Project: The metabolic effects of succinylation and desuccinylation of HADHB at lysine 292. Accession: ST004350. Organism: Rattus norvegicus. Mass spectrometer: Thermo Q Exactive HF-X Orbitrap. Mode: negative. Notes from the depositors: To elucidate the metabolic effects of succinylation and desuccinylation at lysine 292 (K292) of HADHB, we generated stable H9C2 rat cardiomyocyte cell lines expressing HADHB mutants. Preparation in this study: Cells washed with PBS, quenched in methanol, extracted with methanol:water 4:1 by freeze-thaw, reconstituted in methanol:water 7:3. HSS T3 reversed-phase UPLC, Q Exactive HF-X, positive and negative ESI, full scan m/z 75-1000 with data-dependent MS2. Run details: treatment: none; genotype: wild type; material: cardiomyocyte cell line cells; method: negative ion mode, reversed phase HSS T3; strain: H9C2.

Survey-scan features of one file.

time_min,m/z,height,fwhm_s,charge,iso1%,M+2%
7.18,415.2923,2.4e6,3,-,-,-
7.18,425.3192,2.0e6,5,-,-,-
7.18,759.6412,1.7e6,3,-,-,-
7.18,769.5017,1.2e6,29,1,33,-
7.18,426.3247,1.1e6,3,-,-,-
7.18,616.1002,9.8e5,16,-,-,-
7.18,342.2669,8.6e5,9,-,-,-
7.18,378.3084,8.4e5,4,-,-,-
7.18,348.2202,7.0e5,15,-,-,-
7.20,299.2021,6.0e6,4,-,-,-
7.20,225.1849,4.8e6,5,1,18,-
7.20,362.2354,2.7e6,20,-,-,-
7.20,333.2210,1.7e6,7,-,-,-
7.20,281.1222,8.5e5,4,-,-,-
7.20,241.0385,6.7e5,7,-,-,-
7.20,335.2163,6.6e5,6,-,-,-
7.20,412.3247,6.3e5,5,-,-,-
7.20,237.1855,5.0e5,11,-,-,-
7.20,418.8623,4.5e5,10,-,-,-
7.21,257.2111,2.2e6,8,-,-,-
7.21,376.0346,6.3e5,20,-,-,-
7.21,201.9568,4.6e5,4,-,-,-
7.22,130.0400,4.5e6,2,-,-,-
7.22,157.0510,3.9e6,3,-,-,-
7.22,133.0508,3.3e6,4,-,-,-
7.22,172.0619,3.0e6,4,-,-,-
7.22,90.0086,2.6e6,3,-,-,-
7.22,186.0772,2.6e6,4,-,-,-
7.22,92.0242,2.5e6,2,-,-,-
7.22,121.0506,2.5e6,3,-,-,-
7.22,118.0398,2.4e6,3,-,-,-
7.22,120.0555,2.4e6,4,-,-,-
7.22,147.0667,2.3e6,4,-,-,-
7.22,213.0889,2.2e6,5,-,-,-
7.22,171.0666,2.1e6,3,-,-,-
7.22,163.0616,2.1e6,9,-,-,-
7.22,159.0667,1.9e6,5,-,-,-
7.22,122.0352,1.5e6,4,-,-,-
7.22,205.0726,1.4e6,13,-,-,-
7.22,134.0349,1.4e6,4,-,-,-
7.22,158.0460,1.3e6,5,-,-,-
7.22,184.0621,1.1e6,5,-,-,-
7.22,135.0300,1.0e6,3,-,-,-
7.22,225.0888,1.0e6,10,-,-,-
7.22,149.0460,9.6e5,14,-,-,-
7.22,450.2984,7.6e5,9,-,-,-
7.22,148.0505,7.2e5,20,-,-,-
7.23,543.2937,6.6e6,5,1,37,-
7.23,699.4775,1.9e6,3,-,-,-
7.23,88.0393,9.8e5,7,-,-,-
7.23,94.0036,6.7e5,4,-,-,-
7.23,734.5130,5.2e5,13,-,-,-
7.25,214.1902,1.5e6,5,-,-,-
7.25,275.2181,5.5e5,3,-,-,-
7.26,572.4830,5.8e6,7,1,37,39
7.26,226.0067,1.2e6,9,-,-,-
7.26,394.9245,4.5e5,6,-,-,-
7.27,525.0517,4.0e6,16,1,43,34
7.27,313.2753,2.3e6,7,1,25,-
7.27,615.0970,2.1e6,8,-,-,-
7.27,375.0330,2.0e6,19,-,-,-
7.27,421.2249,1.9e6,6,1,26,-
7.27,483.0404,1.6e6,5,1,39,56
7.27,599.4972,1.1e6,11,1,42,-
7.27,267.1958,1.1e6,5,-,-,-
7.27,312.2622,1.0e6,5,-,-,-
7.27,398.9174,8.7e5,12,-,-,-
7.27,369.3017,7.4e5,4,-,-,-
7.27,396.9198,7.3e5,14,-,-,-
7.27,368.2802,5.8e5,3,-,-,-
7.27,691.1035,5.4e5,10,-,-,-
7.27,510.0194,5.2e5,21,-,-,-
7.27,346.2123,4.5e5,14,-,-,-
7.28,381.1962,2.6e6,4,-,-,-
7.28,271.2093,2.3e6,14,1,20,-
7.28,356.2814,2.0e6,4,-,-,-
7.28,417.1708,2.0e6,4,-,-,-
7.28,536.5051,1.4e6,10,1,36,-
7.28,419.1673,1.1e6,3,-,-,-
7.28,363.1846,9.4e5,3,-,-,-
7.28,387.0024,6.6e5,7,-,-,-
7.28,430.8815,5.4e5,11,-,-,-
7.28,400.9132,5.3e5,10,-,-,-
7.30,397.2248,3.3e6,14,1,24,-
7.30,130.0400,3.1e6,5,-,-,-
7.30,133.0508,2.5e6,7,-,-,-
7.30,596.5237,2.3e6,10,1,42,-
7.30,172.0619,2.1e6,6,-,-,-
7.30,90.0086,1.9e6,3,-,-,-
7.30,120.0556,1.6e6,5,-,-,-
7.30,489.2766,1.0e6,30,-,-,-
7.30,422.9611,9.2e5,8,-,-,-
7.30,114.0552,8.7e5,3,-,-,-
7.30,418.9665,5.9e5,11,-,-,-
7.30,424.9574,4.9e5,5,-,-,-
7.30,562.3779,4.7e5,12,-,-,-
7.31,417.1431,1.8e6,6,1,20,-
7.31,420.9650,1.2e6,9,-,-,-
7.31,321.2190,7.9e5,13,-,-,-
7.31,323.2954,6.7e5,5,-,-,-
7.31,333.2099,5.4e5,13,-,-,-
7.31,692.0993,4.7e5,11,-,-,-
7.31,791.5512,4.6e5,8,-,-,-
7.32,313.2370,6.2e6,4,-,-,-
7.32,465.3049,3.3e6,20,1,32,-
7.32,441.2521,1.2e6,6,-,-,-
7.32,327.1790,1.2e6,20,-,-,-
7.32,186.0773,1.1e6,6,-,-,-
7.32,434.9794,8.6e5,12,-,-,-
7.32,617.0996,7.5e5,22,-,-,-
7.32,410.9352,5.8e5,11,-,-,-
7.32,301.1648,5.6e5,8,-,-,-
7.32,823.5453,5.1e5,17,-,-,-
7.33,369.1417,6.2e6,4,1,33,19
7.33,147.0838,3.9e6,4,-,-,-
7.33,507.0829,2.0e6,4,1,40,-
7.33,277.1816,1.3e6,6,-,-,-
7.33,450.0592,1.1e6,8,-,-,-
7.33,227.0044,7.2e5,7,-,-,-
7.33,282.1890,6.2e5,3,-,-,-
7.33,405.1170,5.4e5,3,-,-,-
7.33,723.1076,4.9e5,5,-,-,-
7.33,414.9294,4.8e5,10,-,-,-
7.33,408.9412,4.5e5,8,-,-,-
7.35,311.2939,4.9e6,6,1,22,-
7.35,312.2528,2.3e6,4,-,-,-
7.35,437.2908,1.8e6,4,-,-,-
7.35,251.2008,1.6e6,10,-,-,-
7.35,413.2470,9.8e5,5,-,-,-
7.35,412.9318,8.2e5,8,-,-,-
7.35,297.2258,7.9e5,6,-,-,-
7.35,432.8764,6.9e5,12,-,-,-
7.35,387.2318,6.6e5,6,-,-,-
7.35,432.9823,5.6e5,9,-,-,-
7.35,326.2115,4.8e5,13,-,-,-
7.35,818.5824,4.6e5,8,-,-,-
7.36,277.2165,4.8e6,5,1,20,-
7.36,335.1904,1.4e6,13,-,-,-
7.36,556.3771,1.0e6,4,-,-,-
7.36,382.2974,7.9e5,5,-,-,-
7.36,487.2876,4.8e5,12,-,-,-
7.37,149.0087,3.2e6,4,-,-,-
7.37,497.0899,2.6e6,3,1,32,73
7.37,443.2456,1.3e6,8,-,-,-
7.37,669.1730,9.2e5,5,1,63,40
7.37,479.2224,5.0e5,6,-,-,-
7.38,480.3104,2.6e6,13,1,28,-
7.38,358.2971,2.2e6,4,-,-,-
7.38,225.0615,1.6e6,4,-,-,-
7.38,166.0388,1.1e6,4,-,-,-
7.38,167.0370,9.6e5,4,-,-,-
7.38,444.2480,7.2e5,8,-,-,-
7.38,393.3362,7.2e5,4,-,-,-
7.38,456.9220,5.4e5,10,-,-,-
7.40,285.2429,5.6e6,5,1,22,-
7.40,325.2734,2.8e6,14,-,-,-
7.40,334.2503,1.8e6,4,1,24,30
7.40,353.1726,1.3e6,8,-,-,-
7.40,344.2437,7.8e5,3,-,-,-
7.40,507.0276,6.6e5,17,-,-,-
7.40,432.2775,4.5e5,8,-,-,-
7.41,585.0157,1.7e6,18,1,56,-
7.41,415.0338,7.4e5,14,-,-,-
7.41,675.0728,6.7e5,17,1,68,-
7.41,424.9524,6.5e5,9,-,-,-
7.42,388.2521,3.2e6,17,1,25,-
7.42,289.2352,1.8e6,5,-,-,-
7.42,335.1695,1.4e6,8,-,-,-
7.42,653.3006,8.2e5,14,-,-,-
7.42,225.2211,7.1e5,8,-,-,-
7.42,275.2181,6.4e5,5,-,-,-
7.42,660.8406,6.4e5,3,-,-,-
7.42,361.2054,6.0e5,14,-,-,-
7.42,666.0599,4.9e5,8,-,-,-
7.42,392.9877,4.9e5,8,-,-,-
7.42,444.8972,4.7e5,13,-,-,-
7.42,383.2539,4.5e5,3,-,-,-
7.43,509.2877,2.7e6,29,-,-,-
7.43,459.4334,2.1e6,3,-,-,-
7.43,457.4206,1.8e6,3,1,39,-
7.43,505.1701,1.7e6,16,1,47,-
7.43,487.1578,1.6e6,19,1,43,-
7.43,378.2136,9.2e5,6,-,-,-
7.43,255.1968,7.6e5,11,-,-,-
7.43,357.0771,7.6e5,21,-,-,-
7.43,287.2215,7.6e5,6,-,-,-
7.43,426.9479,7.2e5,9,-,-,-
7.43,338.2713,7.2e5,7,-,-,-
7.43,865.4998,6.8e5,5,-,-,-
7.43,465.0824,6.2e5,17,-,-,-
7.43,760.5183,5.5e5,12,-,-,-
7.43,460.9113,5.0e5,9,-,-,-
7.43,390.9919,5.0e5,6,-,-,-
7.45,351.1645,2.9e6,11,1,20,-
7.45,281.2111,2.1e6,5,1,20,-
7.45,633.2081,1.3e6,6,1,30,79
7.45,631.2108,7.6e5,6,-,-,-
7.45,412.3060,5.9e5,3,-,-,-
7.45,476.3405,5.8e5,20,-,-,-
7.45,349.2052,5.8e5,20,-,-,-
